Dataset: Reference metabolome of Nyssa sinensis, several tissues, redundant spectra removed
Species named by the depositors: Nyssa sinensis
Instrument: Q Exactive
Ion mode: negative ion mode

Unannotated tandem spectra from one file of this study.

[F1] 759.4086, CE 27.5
# Minor (≤ 5 %)
70.968,74.922,78.959,84.882,166.156,361.263
# Intermediate (5–25 %)
210.121,227.128,253.093,278.221,445.203,759.413
# Dominant (> 25 %)
209.118,277.217

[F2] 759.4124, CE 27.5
# Intermediate (5–25 %)
59.014,59.078,68.996,80.965,112.986,152.996,171.102,196.895,199.134,225.114,235.080,253.094,255.232,274.171,418.674,463.212,529.877,545.974,548.246,609.028,611.229,687.950,723.431
# Dominant (> 25 %)
61.988,78.959,207.102,209.119,227.129,253.217,277.217

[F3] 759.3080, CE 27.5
# Minor (≤ 5 %)
89.024
# Intermediate (5–25 %)
60.993
# Dominant (> 25 %)
88.988

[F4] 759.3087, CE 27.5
# Minor (≤ 5 %)
87.009,93.034,173.046,192.059
# Intermediate (5–25 %)
85.029,353.087
# Dominant (> 25 %)
191.056

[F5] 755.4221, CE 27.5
# Minor (≤ 5 %)
71.014,78.959,83.050,89.024,96.960,101.024,163.113,165.128,197.119,235.081,292.199,301.034,445.207,447.093,609.233
# Intermediate (5–25 %)
59.014,61.988,171.103,210.122,211.134,227.129,251.165,253.093,271.024,299.019,300.027,309.207
# Dominant (> 25 %)
209.118,291.196

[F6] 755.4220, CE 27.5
# Minor (≤ 5 %)
59.014,71.014,83.050,89.024,101.024,111.082,163.113,165.128,169.123,198.121,211.134,235.082,310.210
# Intermediate (5–25 %)
210.122,227.129,253.092,291.196
# Dominant (> 25 %)
197.118,209.118,309.207

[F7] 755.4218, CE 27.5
# Minor (≤ 5 %)
59.014,71.014,83.050,101.025,111.082,163.113,211.134,235.082,310.211
# Intermediate (5–25 %)
197.118,210.122,227.129,253.093,291.196
# Dominant (> 25 %)
209.118,309.207

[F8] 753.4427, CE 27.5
# Minor (≤ 5 %)
71.014,78.959,80.965,101.024,169.123,198.122,255.233,433.207
# Intermediate (5–25 %)
59.014,61.988,235.082,253.093,278.221
# Dominant (> 25 %)
197.118,277.217

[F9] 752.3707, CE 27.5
# Dominant (> 25 %)
61.988

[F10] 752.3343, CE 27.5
# Dominant (> 25 %)
61.988

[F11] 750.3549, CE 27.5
# Dominant (> 25 %)
61.988

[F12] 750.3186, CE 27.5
# Dominant (> 25 %)
61.988

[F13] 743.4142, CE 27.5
# Minor (≤ 5 %)
64.074,94.036,114.034,197.118,253.215,256.039,406.243,473.723,516.575,713.337
# Intermediate (5–25 %)
61.988,96.969,171.102,209.118,211.134,255.232,277.216,279.233,281.249,295.227,311.222,431.217,447.215,463.209,507.271
# Dominant (> 25 %)
78.959,152.996,196.895

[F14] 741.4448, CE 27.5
# Minor (≤ 5 %)
71.014,78.959,83.050,89.024,101.024,163.113,165.129,169.123,191.056,211.134,235.082,273.030,293.211,294.215,446.082,447.088,448.090,505.256,595.250
# Intermediate (5–25 %)
59.014,61.988,195.139,210.122,227.129,253.093,271.025,272.028,277.218,296.231,299.020,300.023,301.026
# Dominant (> 25 %)
209.118,295.228

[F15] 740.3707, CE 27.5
# Minor (≤ 5 %)
209.118,211.134,295.227
# Dominant (> 25 %)
61.988

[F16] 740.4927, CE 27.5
# Dominant (> 25 %)
61.988

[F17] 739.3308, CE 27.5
# Minor (≤ 5 %)
71.014,78.959,79.957,85.029,93.035,94.981,109.066,117.035,133.029,135.045,163.040,225.007,225.113,227.129,253.093,255.029,284.032,453.118,635.305
# Intermediate (5–25 %)
80.965,88.988,145.029,177.019,191.056,207.103,209.118,285.040,653.314,671.328,739.323
# Dominant (> 25 %)
61.988

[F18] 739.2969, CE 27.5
# Minor (≤ 5 %)
59.014,199.040,199.134,227.035,243.030,253.092,272.029,291.196,294.215,309.207,447.088
# Intermediate (5–25 %)
209.118,211.134,227.129,293.212,300.025,593.238,739.298
# Dominant (> 25 %)
271.025,299.019,446.085

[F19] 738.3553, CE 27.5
# Dominant (> 25 %)
61.988

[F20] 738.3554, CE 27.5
# Dominant (> 25 %)
61.988

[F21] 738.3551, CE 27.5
# Dominant (> 25 %)
61.988

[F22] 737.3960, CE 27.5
# Minor (≤ 5 %)
59.014,71.014,79.957,80.965,83.050,93.035,210.122
# Intermediate (5–25 %)
191.056,227.129
# Dominant (> 25 %)
61.988,209.118

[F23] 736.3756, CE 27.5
# Dominant (> 25 %)
61.988

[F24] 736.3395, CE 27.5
# Dominant (> 25 %)
61.988

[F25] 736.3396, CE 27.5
# Dominant (> 25 %)
61.988

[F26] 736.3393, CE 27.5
# Minor (≤ 5 %)
209.118,291.196
# Dominant (> 25 %)
61.988

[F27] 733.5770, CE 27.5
# Minor (≤ 5 %)
61.988,78.959,277.217
# Intermediate (5–25 %)
456.357
# Dominant (> 25 %)
455.353

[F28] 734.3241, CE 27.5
# Dominant (> 25 %)
61.988

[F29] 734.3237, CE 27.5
# Dominant (> 25 %)
61.988

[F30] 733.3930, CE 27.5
# Intermediate (5–25 %)
69.030,70.070,70.074,87.009,113.026,114.062,126.161,139.027,141.972,209.118,225.113,235.082,253.094,255.232,277.218,295.230,305.250,380.907,628.373,698.421,733.387
# Dominant (> 25 %)
61.988,78.959,207.102,253.217,455.353,697.414
